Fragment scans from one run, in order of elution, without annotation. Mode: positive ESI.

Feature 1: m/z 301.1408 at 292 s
301.141:999 285.195:78 239.244:70 276.265:56 299.131:52 81.071:51 245.199:46 231.092:40 258.252:40 266.974:40 281.212:40 295.143:40 71.087:39 263.078:39 283.218:38 299.289:38 167.107:37 241.131:37 218.008:36 233.076:36 243.120:36 276.908:35 286.283:35 287.151:35 83.086:34 118.048:34 183.058:34 249.147:34 161.871:33 195.137:33 241.084:33 256.070:33 284.946:32 187.102:31 281.864:31 230.128:30

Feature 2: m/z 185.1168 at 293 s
185.115:999 128.951:83 145.929:62 169.122:60 163.937:59 118.939:58 143.955:58 114.970:55 161.947:47 115.962:47 145.955:40 117.979:38 123.946:37 141.984:33 168.005:32 83.051:31 158.974:31 172.901:30 145.000:29 161.099:27 97.066:26 140.949:26 97.968:25 122.103:25 140.985:25 153.961:25 142.965:24 73.944:23 105.935:23 143.919:22 181.951:22 135.946:21 146.012:21 85.029:20 167.106:19 123.118:18

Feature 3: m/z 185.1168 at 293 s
72.936:999 71.950:430 57.934:329 56.936:272 59.930:266 126.896:266 60.985:259 127.895:253 90.948:221 60.941:202 118.968:196 147.903:196 136.952:183 156.975:145 141.059:120 71.924:114 85.939:82

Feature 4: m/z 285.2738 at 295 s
265.250:999 283.151:999 269.172:759 269.247:759 153.128:746 177.164:746 71.084:732 83.087:732 245.903:706 99.118:693 164.150:666 181.192:653 283.262:626 111.081:613 191.176:586 85.103:572 245.993:546 123.121:506 202.187:506 84.088:493 282.931:493 102.061:479 113.127:479 129.094:479 131.104:479 187.122:479 229.078:479 233.216:479 241.216:479 103.076:466 159.119:466 251.065:466 95.085:453 125.096:453 125.133:453 169.194:453

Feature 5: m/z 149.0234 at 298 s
149.023:999 132.004:427 109.052:107 121.042:102 128.018:102 131.934:97 104.009:94 121.111:92 85.100:89 79.011:87 130.006:87 96.972:84 105.033:84 131.002:84 97.006:81 70.067:79 116.972:68 65.038:63 119.000:63 84.959:60 95.085:60 80.947:55 86.954:55 86.017:52 133.103:52 110.098:50 64.927:47 105.963:47 106.928:45 99.003:31

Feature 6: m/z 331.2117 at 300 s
331.208:999 283.280:110 115.032:108 329.189:92 329.242:90 247.208:81 196.110:78 329.145:78 313.276:74 248.941:72 304.152:72 253.213:70 199.891:69 222.225:69 83.021:67 197.077:65 271.158:65 76.074:63 111.075:63 157.081:63 329.221:63 239.253:60 217.058:58 289.927:54 329.100:52 199.075:51 289.178:51 243.946:49 273.926:47 281.190:47 269.159:45 288.290:45 315.841:45 97.099:43 273.070:43

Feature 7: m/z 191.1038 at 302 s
191.105:999 177.074:176 173.059:157 174.095:154 125.001:135 107.968:116 84.960:107 163.941:102 83.087:96 129.091:96 175.032:96 118.961:91 143.043:91 149.936:88 165.025:88 106.967:85 145.020:85 162.967:85 123.964:83 117.089:80 135.014:80 150.928:77 156.062:77 97.993:74 105.037:74 174.062:72 145.983:66 177.002:66 166.981:63 174.136:63 164.010:58 164.984:58 108.904:55 123.043:55 132.888:55 151.935:55

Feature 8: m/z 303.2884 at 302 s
301.143:999 301.216:171 301.263:154 228.903:140 281.192:137 244.904:131 263.008:131 164.074:128 220.930:117 301.235:108 298.879:105 246.129:102 288.227:102 144.068:94 234.081:94 282.843:94 140.064:91 160.098:91 235.097:91 107.968:88 264.023:88 285.278:88 127.075:85 194.157:85 255.183:85 284.175:85 157.084:83 257.233:83 260.899:80 263.873:77 285.861:77 266.170:74 149.010:71 287.819:71 103.074:68 247.171:68

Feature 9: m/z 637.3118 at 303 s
337.023:999 393.085:919 525.180:713 581.245:531 147.117:390 469.119:196 526.184:185 394.093:147 83.048:143 295.112:117 582.254:115 84.051:112 148.121:107 80.947:103 250.112:93 383.178:93 393.147:91 313.095:89 525.264:82 161.136:79 105.069:77 462.824:72 402.006:70 469.072:68 470.122:66 526.237:65 83.061:63 91.057:63 338.890:61 439.898:61 166.988:59 318.845:59 375.991:59 495.267:59 330.846:58 487.178:58

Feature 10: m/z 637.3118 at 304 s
337.023:999 147.117:482 83.048:351 393.088:242 355.031:151 163.014:135 227.050:129 181.024:121 469.117:112 147.077:96 239.049:95 261.010:84 420.132:84 467.070:84 80.947:82 133.101:82 164.919:75 233.150:75 175.018:73 121.102:71 148.119:71 165.030:71 79.055:68 298.818:68 525.132:68 277.139:65 299.003:65 326.878:65 418.124:65 450.137:64 525.186:64 410.016:62 167.082:61 470.123:59 92.057:57 135.007:57

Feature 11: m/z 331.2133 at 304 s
331.209:999 329.196:137 313.268:51 329.068:45 155.111:42 329.130:38 297.199:35 207.124:34 192.076:34 251.942:34 99.088:33 329.237:33 315.111:32 326.247:32 308.244:30 310.145:28 295.192:27 227.164:27 216.921:26 259.926:26 313.312:26 205.994:25 216.026:25 270.098:25 317.121:25 296.899:23 207.109:23 220.132:23 290.969:23 152.070:22 274.129:22 315.157:22 89.058:21 321.151:21 239.233:20 293.209:20

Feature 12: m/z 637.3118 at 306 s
393.087:999 337.024:529 581.241:461 525.179:313 394.091:166 526.187:152 582.241:138 83.050:102 469.117:100 355.036:97 338.025:88 277.137:81 161.134:75 582.276:70 239.044:69 581.279:69 410.181:65 296.125:63 348.040:61 557.698:60 163.016:56 339.027:55 157.084:54 174.892:53 80.946:51 352.859:51 149.129:50 90.050:49 313.186:48 398.937:48 185.892:47 459.201:47 143.067:44 173.088:44 147.117:43 427.778:43

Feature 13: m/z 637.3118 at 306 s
337.023:999 147.117:690 393.085:315 239.045:277 83.050:171 89.059:152 338.026:150 141.071:144 227.045:144 91.053:142 163.016:140 151.017:131 116.071:125 394.094:116 119.087:114 283.108:112 169.075:110 161.133:102 339.004:95 175.029:87 105.083:85 525.188:85 191.059:83 159.080:82 111.074:80 129.070:78 441.218:78 148.128:76 243.082:76 337.083:76 352.809:76 105.069:74 257.054:74 254.984:72 429.867:72 72.050:70

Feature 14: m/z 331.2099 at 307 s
331.212:999 329.193:202 329.134:45 239.236:45 271.048:35 289.958:35 241.015:35 313.269:34 213.969:30 288.068:30 323.106:30 268.927:28 314.280:27 323.915:27 293.258:27 313.220:27 151.148:26 311.120:26 129.052:25 181.083:25 221.151:25 160.949:24 283.229:24 309.000:24 186.157:22 122.027:21 157.084:21 203.054:20 290.942:20 329.272:20 277.713:19 329.220:19 171.085:18 311.236:18 268.270:17 316.932:17

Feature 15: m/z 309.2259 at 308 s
193.146:999 307.187:987 307.221:950 117.088:889 59.048:853 69.068:731 223.884:731 175.135:719 118.095:670 176.146:670 212.030:597 307.159:597 269.106:561 307.257:561 192.942:524 307.069:524 117.119:500 125.058:475 277.262:475 250.027:414 286.934:414 307.284:414 150.054:402 85.027:390 127.157:390 189.111:390 307.116:390 107.966:378 149.096:378 251.183:378 115.074:365 233.084:365 83.032:353 157.083:353 272.012:341 262.119:329

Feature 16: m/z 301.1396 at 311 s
301.142:999 299.173:99 258.255:70 164.921:60 228.966:51 298.882:51 299.242:44 286.245:43 299.148:43 299.292:43 83.085:41 283.180:39 133.064:38 282.200:38 233.986:37 202.141:36 234.118:36 213.202:35 243.041:34 283.075:34 289.135:34 239.137:33 263.121:33 227.173:32 239.248:32 249.228:32 287.232:32 101.071:31 177.013:31 235.095:31 186.046:30 243.097:30 278.049:30 275.260:28 284.234:28 290.688:27

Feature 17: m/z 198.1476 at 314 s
198.150:999 158.960:657 176.974:383 135.120:319 179.105:263 156.932:240 171.159:240 180.141:237 182.142:225 97.101:203 121.102:199 171.134:195 158.004:184 163.115:180 135.942:173 156.964:173 128.952:165 159.031:158 126.972:154 163.003:150 111.116:143 139.119:143 141.102:143 84.958:139 193.971:139 96.044:135 180.967:135 181.080:135 88.969:128 114.973:124 130.964:124 179.987:124 106.993:120 109.103:120 137.960:120 139.075:120

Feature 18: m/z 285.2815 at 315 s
285.279:999 85.101:115 195.176:82 129.091:68 244.013:61 247.240:60 171.139:54 193.995:52 225.841:52 261.244:52 111.119:51 111.085:49 117.089:45 121.102:44 158.131:44 177.151:42 145.124:41 175.148:41 101.064:40 163.134:39 265.176:39 135.114:38 149.123:37 191.160:37 137.062:36 229.076:36 250.972:36 72.088:35 212.030:35 247.088:35 283.216:35 123.079:33 199.174:33 256.091:33 257.210:33 81.069:32

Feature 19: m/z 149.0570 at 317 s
132.004:999 97.008:785 130.010:739 110.009:549 106.026:442 128.018:419 130.027:404 122.020:328 105.037:312 138.101:290 121.100:282 88.952:259 78.995:244 130.969:244 146.838:244 67.054:229 131.931:229 121.028:213 131.012:213 134.962:206 84.960:191 129.959:191 93.075:175 124.969:137 108.908:130 107.929:84

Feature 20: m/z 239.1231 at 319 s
239.126:999 83.085:645 109.101:427 237.109:333 121.100:317 85.103:307 163.078:265 237.151:255 177.108:229 180.896:208 214.988:203 179.108:198 163.164:187 113.101:182 114.103:182 139.079:182 177.087:182 225.171:182 97.066:177 133.087:177 177.129:177 193.123:177 181.121:172 95.084:166 174.006:166 176.958:166 84.088:161 177.008:161 222.962:161 179.073:156 180.102:151 196.144:151 196.917:151 133.103:146 211.065:140 113.059:135

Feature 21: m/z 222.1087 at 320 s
222.112:999 178.999:127 204.952:86 165.058:72 162.934:68 199.005:66 151.110:63 178.122:60 202.958:58 202.995:58 220.165:58 123.121:57 155.974:57 175.084:57 105.069:52 198.174:52 220.131:52 203.971:50 198.959:47 163.134:46 164.919:44 126.999:42 179.126:41 139.108:39 160.985:39 207.159:39 87.045:38 119.050:38 133.080:38 135.079:36 203.177:36 203.142:33 162.993:31 95.086:30 163.074:30 165.015:30

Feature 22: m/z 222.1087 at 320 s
90.047:999 107.049:739 95.047:411 89.039:348 91.053:290 77.037:269 118.040:239 93.070:206 69.049:197 81.079:189 82.065:189 109.076:189 199.990:176 119.069:168 72.044:155 95.087:155 108.058:155 135.044:151 92.058:126 136.086:126 89.063:122 144.055:118 161.067:113 97.090:109 101.950:109 90.902:105 119.999:105 93.035:97 81.961:92 117.019:88 126.966:63 84.959:46 46.935:34

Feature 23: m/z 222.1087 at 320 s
77.038:999 107.048:739 91.053:460 90.047:425 89.039:375 105.044:345 65.039:245 92.059:210 79.057:190 95.050:185 119.046:180 71.952:170 123.895:165 90.901:160 101.952:160 72.938:140 90.074:135 109.069:130 118.041:120 149.954:110 96.047:105 170.964:105 80.051:65 93.057:65

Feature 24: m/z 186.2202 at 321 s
186.222:999 163.941:44 93.071:40 147.000:37 161.973:33 146.962:23 127.975:22 158.998:19 128.952:18 167.122:17 175.013:17 184.130:17 83.085:17 117.069:17 117.960:17 143.958:16 118.978:16 123.116:15 152.955:15 111.080:14 167.106:14 95.085:14 105.940:14 123.005:14 111.117:13 145.928:13 88.968:13 99.080:13 114.954:13 115.964:12 140.142:12 159.969:12 161.914:12 126.054:11 130.006:11 162.005:11

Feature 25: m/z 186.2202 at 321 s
72.936:999 59.934:188 100.954:166 129.893:161 90.906:143 104.051:130 152.087:130 84.959:121 106.903:121 58.960:90 89.947:54

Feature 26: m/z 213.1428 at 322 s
213.146:999 177.125:358 149.059:317 135.090:241 152.948:230 81.070:226 196.180:219 83.088:166 168.139:166 211.130:162 121.065:158 170.158:158 196.129:155 93.070:143 188.973:140 150.064:136 71.085:132 115.074:132 153.128:128 97.101:124 171.033:124 197.172:124 153.089:121 153.164:121 59.050:113 117.999:106 131.929:106 183.149:106 195.163:106 197.111:106 133.004:98 172.930:98 181.086:98 188.019:94 197.152:90 198.154:90

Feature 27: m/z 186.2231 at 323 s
186.222:999 134.970:27 145.929:26 163.939:25 167.106:25 166.957:22 116.972:18 143.959:14 168.047:13 98.000:13 140.951:13 111.081:12 147.933:12 169.122:12 97.063:12 161.957:12 170.114:12 71.045:11 144.988:11 147.069:11 181.956:11 171.139:10 172.107:10 161.969:10 97.967:9 149.012:9 180.018:9 83.085:9 95.976:9 171.100:9 109.064:9 115.962:9 139.113:9 142.119:9 148.987:9 127.113:8

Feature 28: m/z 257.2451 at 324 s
257.248:999 71.086:65 89.059:64 187.170:61 101.060:55 238.154:50 139.111:48 147.943:44 103.076:40 62.998:39 99.116:39 181.121:39 202.132:36 235.104:36 238.941:36 139.150:36 219.203:36 243.201:36 81.081:35 97.102:35 107.083:35 223.167:35 225.149:35 255.721:35 195.188:34 223.046:34 150.140:33 191.103:33 195.137:33 241.241:33 117.092:32 153.091:32 240.147:32 151.078:31 211.170:30 81.069:29

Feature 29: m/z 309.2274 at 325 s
309.225:999 117.092:977 307.264:578 175.132:559 307.190:541 307.149:389 307.225:352 307.111:247 250.171:189 289.277:178 208.102:167 293.325:167 80.950:160 242.044:156 184.060:142 296.166:142 249.918:138 251.219:138 175.153:134 207.071:134 231.137:134 233.174:134 292.249:134 233.150:131 222.881:127 289.204:127 197.152:124 286.114:120 157.081:116 194.091:116 251.163:116 225.000:109 265.090:109 293.280:109 93.031:105 199.098:105

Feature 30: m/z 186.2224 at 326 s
186.222:999 163.940:114 128.951:54 117.982:35 97.101:34 135.946:33 157.050:33 84.959:32 139.065:31 181.966:29 145.929:26 162.967:25 167.155:24 143.969:24 143.995:24 144.992:24 170.116:22 169.197:21 102.975:20 135.012:20 159.973:20 83.050:19 83.085:19 84.944:19 165.009:19 129.948:18 136.954:17 142.130:17 114.952:17 126.960:17 145.954:17 91.053:16 123.117:16 181.948:16 113.961:16 125.057:16

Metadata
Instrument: impact
This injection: run type: blank; method: RP UPLC C18, Bruker impact II qTOF
Project: qTOF data for P. camemberti grown with E. coli or P. psychrophila
Keywords: cheese, fungi
